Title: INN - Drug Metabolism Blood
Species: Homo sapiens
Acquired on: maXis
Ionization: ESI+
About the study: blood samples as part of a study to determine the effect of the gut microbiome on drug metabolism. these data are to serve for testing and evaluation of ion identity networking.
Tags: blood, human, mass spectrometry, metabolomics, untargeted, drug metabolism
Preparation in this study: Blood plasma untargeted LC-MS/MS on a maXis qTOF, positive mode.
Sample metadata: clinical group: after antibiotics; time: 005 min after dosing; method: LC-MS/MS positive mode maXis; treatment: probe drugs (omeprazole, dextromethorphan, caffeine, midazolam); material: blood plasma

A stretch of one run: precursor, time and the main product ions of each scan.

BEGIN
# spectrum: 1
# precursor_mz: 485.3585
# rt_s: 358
107.086:8, 165.125:7
178.885:7, 283.266:11
326.278:4, 348.674:5
377.203:5, 378.167:5
383.331:4, 389.175:9
427.152:6, 447.991:4
448.413:7, 458.526:6
482.800:6, 483.262:10
485.356:100
END

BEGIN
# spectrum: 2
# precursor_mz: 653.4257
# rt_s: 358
125.097:7, 151.117:6
170.995:12, 176.986:6
178.816:6, 183.789:6
185.014:6, 187.166:5
201.042:13, 239.062:6
257.071:6, 269.104:6
281.248:12, 330.147:5
354.163:10, 371.171:13
373.191:21, 374.198:9
375.186:13, 387.162:7
388.199:6, 389.182:15
391.198:100, 392.204:27
393.196:51, 395.197:9
445.368:7, 485.368:11
511.189:6, 594.405:8
609.387:8, 610.411:8
613.396:7, 650.431:10
651.400:11, 653.420:51
END

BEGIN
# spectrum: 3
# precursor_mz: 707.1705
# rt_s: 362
80.947:2, 189.094:2
206.866:2, 223.063:5
225.059:2, 241.095:2
265.251:2, 286.010:2
298.089:2, 299.083:2
341.018:4, 355.068:2
356.074:4, 357.074:5
358.076:4, 360.164:2
372.095:4, 373.097:9
374.108:4, 376.903:2
377.170:2, 429.089:3
431.085:3, 447.127:2
607.398:2, 641.471:2
662.255:2, 662.556:2
666.641:2, 675.402:2
688.295:2, 703.426:2
704.465:3, 704.605:3
705.526:2, 707.169:100
END

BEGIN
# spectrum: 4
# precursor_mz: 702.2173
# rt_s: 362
207.034:17, 223.068:17
224.061:10, 225.046:17
266.996:21, 271.090:8
281.053:17, 285.019:13
297.085:25, 298.080:14
299.036:10, 299.066:22
301.065:13, 341.023:20
342.014:13, 355.071:53
356.076:31, 358.070:13
359.028:29, 360.021:8
361.027:11, 371.103:100
372.104:32, 373.095:19
429.096:28, 430.087:13
431.091:32, 445.121:27
446.123:17, 533.425:8
559.513:8, 573.446:10
663.464:17, 664.453:10
667.163:12, 699.511:14
END

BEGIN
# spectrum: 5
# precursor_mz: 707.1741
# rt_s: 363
167.043:4, 204.875:5
208.892:5, 223.043:5
223.064:9, 228.046:5
281.056:6, 297.084:10
300.060:7, 324.689:6
354.674:5, 355.075:7
356.079:8, 357.067:10
358.075:9, 359.032:7
361.027:14, 371.102:7
372.101:12, 407.075:5
431.082:7, 432.085:5
445.129:7, 447.137:12
465.079:5, 495.398:5
496.268:7, 546.589:5
571.314:5, 622.744:9
645.442:6, 646.428:5
667.172:5, 667.498:10
675.405:5, 707.172:100
END

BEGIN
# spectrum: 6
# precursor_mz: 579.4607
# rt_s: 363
95.086:15, 123.116:8
179.140:10, 217.195:9
219.219:8, 224.167:6
247.242:7, 277.216:8
295.228:7, 305.245:8
335.295:8, 377.346:8
392.413:7, 419.383:12
429.368:8, 431.347:7
444.385:7, 448.368:8
449.366:9, 516.507:9
524.455:7, 536.025:9
541.468:36, 542.457:10
543.474:12, 544.484:13
546.496:8, 559.476:90
560.477:44, 561.485:29
562.487:18, 563.490:7
576.474:33, 577.268:7
577.479:46, 579.462:100
END

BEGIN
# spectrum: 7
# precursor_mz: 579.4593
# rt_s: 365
81.068:9, 109.100:18
171.123:10, 229.208:9
265.212:10, 277.220:23
279.232:21, 282.275:9
297.132:9, 371.338:8
405.378:8, 406.385:9
419.389:19, 425.337:8
435.350:13, 436.351:10
449.365:29, 450.368:17
463.378:8, 465.361:8
513.468:9, 523.441:16
524.453:9, 537.544:8
541.456:12, 542.467:14
559.475:75, 560.474:35
561.486:40, 561.525:11
562.492:9, 576.467:28
576.506:12, 577.383:15
577.483:36, 579.460:100
END

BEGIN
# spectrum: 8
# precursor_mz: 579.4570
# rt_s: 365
83.088:6, 122.942:8
125.092:8, 129.091:7
153.128:9, 185.132:9
245.233:7, 261.224:14
275.238:7, 278.298:7
279.230:11, 333.286:7
389.339:9, 405.369:23
435.361:15, 450.373:8
477.393:8, 513.465:10
523.446:11, 525.471:7
533.492:8, 538.548:7
541.458:35, 542.470:8
543.475:8, 545.489:10
547.376:8, 559.472:76
560.479:26, 561.491:39
562.501:6, 576.473:11
577.407:8, 577.445:7
577.484:27, 579.459:100
END

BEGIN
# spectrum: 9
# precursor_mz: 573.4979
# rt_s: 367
83.082:20, 123.115:16
137.130:14, 138.062:11
147.117:15, 155.109:10
162.135:13, 175.150:14
177.129:10, 179.146:14
191.184:13, 201.164:20
207.207:11, 264.236:10
279.234:9, 291.184:12
293.212:16, 293.261:10
296.232:10, 299.213:17
311.246:13, 405.374:24
431.313:26, 449.372:23
457.372:14, 485.352:9
495.463:12, 540.480:11
541.466:14, 551.324:14
553.423:16, 559.473:36
570.301:15, 570.421:12
571.427:26, 573.490:100
END

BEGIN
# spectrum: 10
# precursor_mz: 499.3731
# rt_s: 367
83.083:6, 87.039:7
172.117:5, 176.997:7
195.145:7, 217.043:10
223.118:13, 252.881:8
263.243:9, 301.036:5
333.283:10, 377.048:9
382.771:5, 409.989:12
437.191:7, 461.444:7
475.392:8, 496.295:5
497.326:6, 497.497:5
499.374:100
END

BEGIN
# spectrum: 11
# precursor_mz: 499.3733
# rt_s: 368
83.060:3, 95.085:3
123.113:4, 163.154:11
184.137:4, 184.888:4
218.042:6, 227.210:6
251.240:4, 280.948:5
284.816:4, 286.922:3
302.825:8, 306.892:4
318.884:3, 362.182:3
369.355:5, 375.790:3
379.277:6, 381.293:6
397.236:3, 404.751:5
413.407:6, 437.341:4
451.283:3, 458.356:4
461.444:7, 474.075:5
480.458:7, 496.300:3
497.234:10, 497.287:8
497.400:7, 499.371:100
END

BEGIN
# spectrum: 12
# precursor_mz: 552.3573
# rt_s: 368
201.019:5, 216.928:4
219.206:3, 221.150:4
263.220:5, 273.259:4
279.236:3, 281.307:3
291.126:4, 298.345:5
303.269:5, 313.218:4
319.336:4, 367.213:6
391.407:4, 393.332:4
409.261:5, 410.260:5
435.287:4, 463.422:5
467.425:4, 487.434:3
489.459:6, 499.466:4
501.464:4, 511.316:6
513.328:4, 513.460:4
517.496:4, 518.469:5
533.469:5, 535.448:4
547.360:6, 549.443:5
550.455:5, 550.628:100
END

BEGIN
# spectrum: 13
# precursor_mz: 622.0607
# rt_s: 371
165.082:3, 190.903:5
210.916:6, 214.993:4
230.931:4, 231.051:5
245.935:4, 267.944:4
280.223:4, 284.812:14
287.946:5, 309.949:4
325.214:4, 339.249:24
340.153:4, 340.253:8
341.200:15, 353.275:4
393.963:5, 475.994:4
477.991:8, 478.991:4
497.374:4, 540.004:21
558.012:13, 559.448:5
566.804:4, 581.403:4
601.515:6, 604.461:4
618.479:15, 619.352:9
619.490:100, 619.952:4
620.422:10, 620.494:39
END

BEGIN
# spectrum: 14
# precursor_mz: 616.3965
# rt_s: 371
135.119:16, 153.001:21
183.099:15, 205.161:18
225.111:17, 226.998:15
237.203:21, 247.170:16
278.246:17, 279.240:33
283.267:16, 285.217:15
289.949:17, 316.259:16
319.222:20, 321.250:27
337.174:46, 337.240:51
338.181:33, 339.173:37
339.249:100, 340.263:33
341.160:23, 341.345:14
402.712:16, 405.161:19
477.397:23, 499.378:18
540.027:18, 545.335:19
560.498:14, 561.514:24
575.400:18, 580.414:15
613.442:21, 614.471:18
END

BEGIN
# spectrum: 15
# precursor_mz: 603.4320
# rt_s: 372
140.067:7, 156.149:6
188.904:9, 237.103:6
258.853:6, 270.941:8
281.246:8, 301.249:13
310.158:6, 313.043:12
324.203:32, 325.219:16
330.212:6, 339.190:9
356.192:6, 381.937:11
410.741:7, 432.397:6
451.689:10, 453.203:7
460.337:9, 470.797:6
527.137:6, 541.014:7
542.266:8, 544.933:7
563.355:6, 569.351:7
583.403:7, 583.455:7
599.258:9, 599.496:8
600.468:39, 601.343:6
601.476:100, 603.438:79
END

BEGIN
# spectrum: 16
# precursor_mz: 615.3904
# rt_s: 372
137.095:18, 137.135:41
145.101:28, 149.128:21
153.055:24, 180.916:19
185.011:26, 193.015:31
199.033:21, 211.095:22
213.091:19, 223.166:20
239.080:21, 252.241:25
258.090:19, 277.139:23
280.243:19, 292.918:19
297.244:25, 299.262:21
300.256:21, 324.199:20
333.189:18, 336.147:19
337.166:100, 337.232:95
338.116:22, 339.167:49
339.261:40, 341.215:22
447.391:34, 510.333:19
559.510:23, 594.526:26
598.438:19, 613.461:41
END

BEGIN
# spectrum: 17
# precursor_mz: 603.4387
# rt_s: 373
164.118:8, 174.060:18
180.981:8, 185.002:8
205.036:10, 209.010:9
224.884:13, 237.111:10
239.891:8, 255.236:12
260.838:8, 263.244:10
270.191:10, 281.252:14
319.222:8, 320.233:18
324.186:20, 324.219:9
324.811:9, 325.202:9
368.189:11, 397.783:8
399.207:9, 411.307:9
415.258:9, 457.332:10
458.327:14, 499.413:9
504.020:8, 556.490:13
569.410:9, 600.228:10
600.466:41, 601.267:12
601.480:100, 603.433:96
END

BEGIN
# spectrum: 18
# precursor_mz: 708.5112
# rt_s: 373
80.949:14, 190.906:22
192.905:9, 206.876:8
248.121:10, 310.934:10
318.126:8, 325.979:9
348.153:18, 370.157:10
372.737:10, 380.116:9
407.059:8, 413.199:13
495.268:30, 496.258:14
545.448:10, 551.331:48
552.322:8, 553.345:17
587.349:12, 591.320:12
591.408:19, 593.572:12
606.356:8, 607.397:60
608.385:13, 659.634:9
663.454:100, 664.465:58
665.352:11, 665.477:10
681.356:9, 705.480:26
706.384:13, 708.506:44
END

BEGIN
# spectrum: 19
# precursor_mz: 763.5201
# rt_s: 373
83.088:5, 101.070:33
102.076:5, 125.001:5
175.823:4, 184.074:100
185.047:3, 185.075:7
198.998:5, 216.924:4
237.143:4, 343.225:3
353.175:3, 427.228:4
434.736:4, 453.036:3
461.203:3, 488.808:3
497.327:4, 539.710:3
593.325:4, 593.491:4
599.421:3, 599.470:8
601.472:4, 603.468:3
604.472:4, 618.335:3
651.366:3, 656.731:3
659.329:3, 699.273:3
715.599:3, 743.299:7
760.582:61, 761.586:33
END

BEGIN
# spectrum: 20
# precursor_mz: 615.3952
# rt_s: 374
137.128:47, 170.987:38
199.006:44, 253.073:43
277.215:44, 279.236:95
280.137:44, 298.245:38
319.221:53, 339.111:34
339.157:35, 339.251:100
340.166:41, 340.258:41
343.218:56, 360.245:41
390.804:42, 395.208:38
402.717:35, 405.183:35
406.343:38, 423.321:35
437.207:38, 504.263:56
520.458:45, 571.566:62
573.491:44, 574.841:33
577.451:37, 579.425:35
591.376:37, 611.921:85
612.411:58, 613.359:49
613.417:34, 615.394:35
END

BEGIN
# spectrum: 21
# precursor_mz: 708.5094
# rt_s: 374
117.961:5, 181.952:5
191.902:8, 195.062:7
276.207:5, 321.238:5
347.066:5, 361.240:7
383.147:5, 416.135:5
439.206:8, 459.396:9
467.175:6, 495.268:6
496.268:15, 496.859:5
541.023:7, 545.409:6
551.329:16, 552.334:15
607.250:8, 607.390:29
608.390:15, 646.020:5
648.464:10, 649.472:6
663.380:6, 663.452:100
663.552:5, 664.458:58
664.641:5, 665.433:8
670.505:5, 673.319:9
705.551:10, 708.512:28
END

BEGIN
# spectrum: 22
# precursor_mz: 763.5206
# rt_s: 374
101.072:50, 116.103:5
124.994:6, 147.078:5
163.145:5, 184.073:100
185.080:10, 190.904:5
193.222:5, 247.171:4
329.256:7, 368.340:4
376.323:5, 446.711:4
450.313:4, 453.316:5
559.346:5, 592.425:5
599.363:4, 599.460:12
625.405:5, 637.071:4
644.368:7, 644.424:6
646.432:5, 649.294:5
652.019:7, 671.151:5
689.316:5, 702.537:5
743.359:6, 743.448:5
760.422:7, 760.590:39
760.698:5, 761.583:42
END

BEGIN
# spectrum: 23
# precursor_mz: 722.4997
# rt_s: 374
287.156:2, 439.194:2
441.224:2, 495.273:4
551.326:3, 581.461:5
603.452:3, 604.437:3
607.387:8, 608.401:4
663.452:15, 664.460:5
684.381:2, 685.435:100
686.438:35, 687.442:3
703.365:4, 703.463:2
720.232:3
END

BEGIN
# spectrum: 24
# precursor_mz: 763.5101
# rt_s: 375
101.044:4, 101.069:23
113.095:4, 184.075:100
184.888:3, 185.080:4
190.906:5, 229.007:4
248.172:3, 255.978:3
296.205:3, 317.699:3
341.210:3, 358.813:3
380.761:3, 393.863:3
493.367:3, 566.256:3
575.479:4, 581.390:3
588.170:3, 597.324:3
597.461:4, 598.449:3
600.476:3, 601.465:4
648.560:3, 719.585:3
725.347:5, 727.283:3
731.325:4, 745.547:3
745.628:3, 760.588:45
761.342:3, 761.583:17
END

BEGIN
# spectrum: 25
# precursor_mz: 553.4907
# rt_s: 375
82.945:6, 90.975:5
93.068:6, 123.113:5
158.985:7, 160.983:5
194.090:4, 207.172:4
237.208:6, 239.165:5
240.244:4, 250.914:5
255.236:5, 266.150:8
284.809:8, 295.039:5
298.362:6, 341.284:5
342.788:5, 381.296:6
418.096:4, 425.215:7
453.274:5, 488.450:4
489.467:8, 499.448:9
501.467:9, 514.998:5
517.466:22, 518.469:13
519.438:5, 533.455:6
535.472:13, 550.628:100
551.345:9, 551.628:75
END

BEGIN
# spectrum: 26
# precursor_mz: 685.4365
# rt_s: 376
625.426:1, 685.437:100
END

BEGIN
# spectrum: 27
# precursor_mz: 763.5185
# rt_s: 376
97.069:3, 101.071:58
102.072:3, 184.074:100
184.800:3, 185.072:3
203.050:3, 207.021:3
281.055:3, 299.036:3
341.044:3, 351.149:3
353.266:3, 407.139:3
429.330:3, 429.924:3
465.264:3, 469.325:3
560.164:4, 597.432:4
599.467:10, 601.480:3
623.403:3, 627.519:3
647.550:3, 703.342:3
715.330:3, 726.334:5
736.381:3, 741.929:3
750.379:3, 760.377:3
760.591:32, 761.513:4
761.584:16, 763.517:6
END

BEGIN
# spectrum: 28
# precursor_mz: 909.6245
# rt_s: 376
124.087:15, 125.089:7
242.851:9, 245.096:6
247.168:100, 248.172:7
279.181:6, 313.020:8
327.882:8, 344.762:8
409.143:6, 411.045:6
439.202:10, 440.246:6
479.218:6, 504.340:9
547.183:10, 577.166:6
598.178:7, 607.503:7
609.264:6, 647.455:6
649.494:6, 670.380:6
685.448:21, 725.443:6
741.419:6, 741.500:7
745.346:8, 770.674:6
782.583:6, 807.339:7
865.292:7, 886.246:6
907.554:7, 907.719:6
END

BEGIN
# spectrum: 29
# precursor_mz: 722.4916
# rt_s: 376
408.994:2, 495.266:6
535.338:2, 551.333:4
552.324:2, 607.387:6
608.389:4, 663.414:2
663.458:11, 664.459:9
665.462:3, 685.437:100
685.617:3, 686.440:26
703.366:2
END

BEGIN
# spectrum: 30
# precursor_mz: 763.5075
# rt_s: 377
90.976:5, 101.070:62
101.112:4, 102.067:4
125.002:4, 175.036:3
184.073:100, 185.020:4
186.078:4, 233.170:7
251.144:4, 300.202:4
344.769:3, 406.304:5
424.822:3, 479.356:3
502.250:3, 593.255:3
597.438:5, 599.215:3
599.462:5, 622.438:3
629.170:4, 629.347:4
646.459:4, 647.558:3
648.470:4, 693.425:4
700.427:3, 703.498:3
718.363:4, 725.346:6
747.674:4, 759.560:6
760.586:31, 761.600:29
END
